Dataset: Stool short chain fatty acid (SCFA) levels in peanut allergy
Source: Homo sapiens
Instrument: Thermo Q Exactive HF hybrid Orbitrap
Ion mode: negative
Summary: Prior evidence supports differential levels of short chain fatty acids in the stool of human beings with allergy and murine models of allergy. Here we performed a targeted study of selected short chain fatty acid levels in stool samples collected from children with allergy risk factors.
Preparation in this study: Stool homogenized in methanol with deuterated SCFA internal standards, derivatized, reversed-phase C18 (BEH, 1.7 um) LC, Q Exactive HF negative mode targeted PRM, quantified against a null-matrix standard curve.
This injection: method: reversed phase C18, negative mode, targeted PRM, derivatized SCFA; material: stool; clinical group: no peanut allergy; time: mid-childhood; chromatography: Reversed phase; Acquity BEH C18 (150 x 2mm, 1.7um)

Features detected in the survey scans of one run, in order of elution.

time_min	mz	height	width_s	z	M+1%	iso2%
7.80	497.190	6.6e3	2	-	-	-
7.80	171.831	6.5e3	2	-	-	-
7.81	470.170	6.5e3	2	-	-	-
7.81	169.833	1.7e4	61	-	-	-
7.81	295.905	5.3e3	2	-	-	-
7.81	188.887	5.1e3	9	-	-	-
7.82	174.914	1.4e4	4	-	-	-
7.82	210.937	7.4e3	63	-	-	-
7.82	226.900	5.1e3	2	-	-	-
7.82	257.140	1.1e4	26	-	-	-
7.82	168.948	7.2e3	23	-	-	-
7.82	171.831	6.1e3	2	-	-	-
7.82	259.910	5.2e3	10	-	-	-
7.83	385.170	8.0e3	2	-	-	-
7.83	360.858	5.7e3	8	-	-	-
7.83	411.855	5.3e3	6	-	-	-
7.83	297.080	1.2e4	15	-	-	-
7.84	289.093	1.1e4	15	-	-	-
7.84	163.897	2.1e4	63	-	-	-
7.84	168.835	6.3e3	38	-	-	-
7.84	237.907	5.2e3	4	-	-	-
7.85	187.014	6.2e3	5	-	-	-
7.86	174.997	1.4e4	3	-	-	-
7.86	235.991	9.2e3	7	-	-	-
7.86	171.831	6.7e3	3	-	-	-
7.86	153.932	6.3e3	26	-	-	-
7.86	190.014	6.1e3	3	-	-	-
7.87	345.902	5.1e3	6	-	-	-
7.87	444.892	5.2e3	5	-	-	-
7.87	329.107	1.7e4	7	-	-	-
7.87	180.929	7.9e3	6	-	-	-
7.88	321.121	7.3e3	2	-	-	-
7.88	224.883	5.4e3	22	-	-	-
7.88	193.926	5.3e3	11	-	-	-
7.88	174.998	1.0e4	2	-	-	-
7.88	339.127	9.0e3	8	-	-	-
7.88	179.902	5.7e3	11	-	-	-
7.88	301.935	5.3e3	2	-	-	-
7.89	168.029	9.2e3	27	-	-	-
7.89	263.890	5.9e3	34	-	-	-
7.89	395.115	5.8e3	6	-	-	-
7.89	298.130	9.4e3	12	-	-	-
7.89	364.878	7.9e3	63	-	-	-
7.89	171.831	7.2e3	2	-	-	-
7.89	265.148	6.3e3	31	-	-	-
7.90	308.145	2.6e4	3	-	-	-
7.90	174.914	1.4e4	7	-	-	-
7.90	343.090	1.1e4	3	-	-	-
7.90	309.857	7.4e3	62	-	-	-
7.90	212.020	5.4e3	3	-	-	-
7.90	217.108	5.0e3	3	-	-	-
7.90	341.143	2.3e4	18	-	-	-
7.90	255.822	1.0e4	63	-	-	-
7.91	250.103	1.8e4	3	-	-	-
7.91	358.142	7.5e3	20	-	-	-
7.91	316.071	5.2e3	2	-	-	-
7.91	305.126	1.4e4	3	-	-	-
7.91	296.108	1.4e4	3	-	-	-
7.91	365.889	6.4e3	8	-	-	-
7.92	203.056	5.2e3	2	-	-	-
7.92	351.901	6.0e3	60	-	-	-
7.92	313.098	5.3e3	3	-	-	-
7.92	187.888	5.1e3	4	-	-	-
7.93	273.063	2.2e4	3	-	-	-
7.93	283.101	6.0e3	11	-	-	-
7.94	174.996	1.4e4	5	-	-	-
7.94	223.095	2.0e4	10	-	-	-
7.94	247.084	1.4e4	3	-	-	-
7.94	293.089	1.1e4	2	-	-	-
7.94	291.083	7.2e3	9	-	-	-
7.94	314.924	5.2e3	2	-	-	-
7.95	241.108	5.7e3	19	-	-	-
7.96	301.918	1.5e4	67	-	-	-
7.96	321.067	1.3e4	2	-	-	-
7.96	314.874	7.2e3	37	-	-	-
7.96	313.165	5.2e3	11	-	-	-
7.96	358.178	5.1e3	4	-	-	-
7.96	246.886	1.7e4	65	-	-	-
7.96	223.091	1.6e4	3	-	-	-
7.96	266.948	9.3e3	3	-	-	-
7.96	190.014	7.4e3	5	-	-	-
7.96	332.089	6.7e3	2	-	-	-
7.96	207.051	6.2e3	4	-	-	-
7.96	181.931	5.3e3	2	-	-	-
7.97	339.200	1.6e4	17	-	-	-
7.97	175.993	1.3e4	3	-	-	-
7.97	341.107	8.8e3	10	-	-	-
7.97	226.900	6.3e3	4	-	-	-
7.97	242.034	6.1e3	3	-	-	-
7.97	411.855	5.2e3	6	-	-	-
7.97	206.007	1.5e4	3	-	-	-
7.98	184.024	1.3e4	3	-	-	-
7.98	308.890	8.3e3	4	-	-	-
7.98	310.887	5.5e3	2	-	-	-
7.98	286.084	1.9e4	3	-	-	-
7.98	207.918	5.9e3	6	-	-	-
7.98	202.960	5.7e3	7	-	-	-
7.99	325.112	1.1e4	8	-	-	-
7.99	229.072	6.1e3	7	-	-	-
7.99	385.939	5.6e3	5	-	-	-
7.99	174.914	1.4e4	2	-	-	-
7.99	325.166	8.4e3	5	-	-	-
8.00	341.179	6.0e3	16	-	-	-
8.01	299.096	1.7e4	6	-	-	-
8.01	171.831	6.9e3	7	-	-	-
8.01	210.040	5.0e3	4	-	-	-
8.01	180.929	7.8e3	6	-	-	-
8.01	176.883	6.8e3	43	-	-	-
8.01	236.936	5.1e3	5	-	-	-
8.02	174.997	1.3e4	3	-	-	-
8.02	398.887	5.8e3	15	-	-	-
8.02	362.876	1.1e4	31	-	-	-
8.02	224.913	6.1e3	4	-	-	-
8.02	356.831	6.1e3	30	-	-	-
8.03	160.935	1.0e4	5	-	-	-
8.03	187.014	5.0e3	6	-	-	-
8.04	323.079	1.6e4	3	-	-	-
8.04	185.081	1.2e4	10	-	-	-
8.04	248.068	8.1e3	2	-	-	-
8.04	174.913	1.5e4	3	-	-	-
8.04	201.932	8.3e3	63	-	-	-
8.04	219.950	7.1e3	48	-	-	-
8.04	362.903	6.3e3	8	-	-	-
8.04	230.766	5.6e3	3	-	-	-
8.04	162.838	5.2e3	2	-	-	-
8.05	207.976	8.1e3	8	-	-	-
8.05	387.115	5.2e3	6	-	-	-
8.05	389.892	5.0e3	9	-	-	-
8.05	320.891	1.1e4	33	-	-	-
8.05	329.839	1.0e4	7	-	-	-
8.05	218.934	8.5e3	3	-	-	-
8.05	210.950	7.0e3	1	-	-	-
8.05	468.897	6.2e3	4	-	-	-
8.05	173.118	5.7e3	4	-	-	-
8.06	302.899	2.4e4	66	-	-	-
8.06	261.851	1.5e4	62	-	-	-
8.06	245.139	1.1e4	2	-	-	-
8.06	189.921	7.8e3	3	-	-	-
8.06	288.037	1.3e4	1	-	-	-
8.06	159.981	1.0e4	3	-	-	-
8.07	196.946	2.1e4	2	-	-	-
8.07	208.931	1.7e4	69	-	-	-
8.08	307.032	2.3e4	3	-	-	-
8.08	361.998	2.2e4	2	-	-	-
8.08	324.999	1.9e4	3	-	-	-
8.09	289.100	2.8e4	5	-	-	-
8.09	263.157	2.3e4	4	-	-	-
8.09	436.022	2.2e4	5	-	-	-
8.09	351.969	2.2e4	3	-	-	-
8.09	211.128	2.6e4	3	-	-	-
8.09	427.988	2.4e4	6	-	-	-
8.09	401.028	2.4e4	5	-	-	-
8.09	365.141	2.2e4	6	-	-	-
8.09	174.996	1.7e4	12	-	-	-
8.10	263.005	2.5e4	4	-	-	-
8.10	225.572	2.3e4	5	-	-	-
8.10	339.200	2.1e4	7	-	-	-
8.10	188.907	2.2e4	9	-	-	-
8.10	366.035	1.8e4	4	-	-	-
8.10	174.914	1.8e4	10	-	-	-
8.11	344.162	2.2e4	4	-	-	-
8.12	223.085	2.8e4	3	-	-	-
8.12	228.902	1.8e4	4	-	-	-
8.12	294.915	1.7e4	1	-	-	-
8.12	154.918	2.2e4	3	-	-	-
8.12	290.076	1.9e4	1	-	-	-
8.12	152.924	1.7e4	6	-	-	-
8.12	277.877	1.4e4	4	-	-	-
8.12	268.094	1.1e4	1	-	-	-
8.13	325.862	1.4e4	2	-	-	-
8.13	185.915	1.1e4	3	-	-	-
8.13	216.937	1.6e4	3	-	-	-
8.13	309.880	1.5e4	4	-	-	-
8.13	181.016	1.1e4	3	-	-	-
8.13	339.909	8.3e3	2	-	-	-
8.14	246.965	2.2e4	6	-	-	-
8.14	172.936	1.7e4	6	-	-	-
8.14	197.923	1.7e4	4	-	-	-
8.14	261.851	1.5e4	3	-	-	-
8.14	199.921	1.2e4	2	-	-	-
8.14	154.923	8.3e3	3	-	-	-
8.14	265.890	1.5e4	3	-	-	-
8.14	241.882	1.2e4	3	-	-	-
8.14	293.885	1.2e4	2	-	-	-
8.14	185.081	1.2e4	4	-	-	-
8.14	420.842	1.1e4	2	-	-	-
8.14	235.860	1.0e4	2	-	-	-
8.14	317.892	7.7e3	2	-	-	-
8.15	280.094	2.3e4	3	-	-	-
8.15	163.897	1.6e4	2	-	-	-
8.15	154.898	1.2e4	3	-	-	-
8.15	339.127	9.9e3	2	-	-	-
8.15	320.891	9.4e3	3	-	-	-
8.15	273.919	9.3e3	2	-	-	-
8.15	321.904	8.7e3	2	-	-	-
8.15	267.848	8.1e3	2	-	-	-
8.15	174.001	6.1e3	1	-	-	-
8.15	349.938	2.5e4	4	-	-	-
8.15	207.836	2.3e4	2	-	-	-
8.15	205.839	2.3e4	2	-	-	-
